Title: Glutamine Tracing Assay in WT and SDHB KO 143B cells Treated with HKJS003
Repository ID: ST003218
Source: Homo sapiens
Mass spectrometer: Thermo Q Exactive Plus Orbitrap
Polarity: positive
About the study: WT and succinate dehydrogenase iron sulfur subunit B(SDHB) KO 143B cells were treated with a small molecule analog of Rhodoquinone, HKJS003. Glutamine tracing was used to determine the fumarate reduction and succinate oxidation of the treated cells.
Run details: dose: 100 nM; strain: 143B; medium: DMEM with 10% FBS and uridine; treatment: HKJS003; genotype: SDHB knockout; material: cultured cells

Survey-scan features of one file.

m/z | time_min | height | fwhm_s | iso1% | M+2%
79.007 | 7.66 | 6.5e4 | 6 | - | -
339.048 | 7.66 | 6.0e4 | 13 | - | -
232.043 | 7.66 | 5.8e4 | 13 | - | -
447.051 | 7.66 | 4.7e4 | 13 | - | -
664.058 | 7.66 | 4.5e4 | 9 | - | -
739.101 | 7.66 | 4.4e4 | 22 | - | -
79.673 | 7.66 | 4.1e4 | 10 | - | -
723.052 | 7.66 | 4.0e4 | 6 | - | -
498.057 | 7.66 | 3.1e4 | 6 | - | -
78.785 | 7.66 | 3.1e4 | 7 | - | -
154.980 | 7.66 | 3.0e4 | 16 | - | -
210.113 | 7.66 | 2.9e4 | 10 | - | -
308.091 | 7.68 | 2.2e5 | 23 | - | -
389.056 | 7.68 | 1.3e5 | 13 | - | -
198.011 | 7.68 | 5.2e4 | 25 | - | -
91.095 | 7.68 | 4.1e4 | 45 | - | -
873.074 | 7.68 | 3.3e4 | 10 | - | -
311.101 | 7.68 | 2.3e4 | 14 | - | -
274.092 | 7.71 | 2.7e5 | 12 | - | -
252.108 | 7.71 | 2.1e5 | 9 | - | -
302.071 | 7.71 | 1.4e5 | 7 | - | -
162.076 | 7.71 | 1.2e5 | 22 | - | -
118.069 | 7.71 | 1.0e5 | 22 | - | -
292.103 | 7.71 | 9.0e4 | 12 | - | -
178.071 | 7.71 | 8.9e4 | 9 | - | -
372.319 | 7.71 | 8.6e4 | 26 | - | -
253.105 | 7.71 | 7.0e4 | 7 | - | -
264.054 | 7.71 | 4.5e4 | 9 | - | -
383.218 | 7.71 | 4.5e4 | 10 | - | -
156.984 | 7.71 | 4.2e4 | 27 | - | -
163.071 | 7.71 | 4.1e4 | 13 | - | -
234.097 | 7.71 | 4.1e4 | 12 | - | -
85.029 | 7.71 | 3.8e4 | 6 | - | -
126.055 | 7.71 | 3.4e4 | 19 | - | -
226.108 | 7.71 | 2.9e4 | 19 | - | -
424.363 | 7.71 | 2.5e4 | 9 | - | -
239.139 | 7.73 | 4.0e5 | 36 | 14 | -
310.113 | 7.73 | 1.7e5 | 14 | - | -
198.097 | 7.73 | 1.3e5 | 6 | - | -
271.133 | 7.73 | 9.9e4 | 16 | - | -
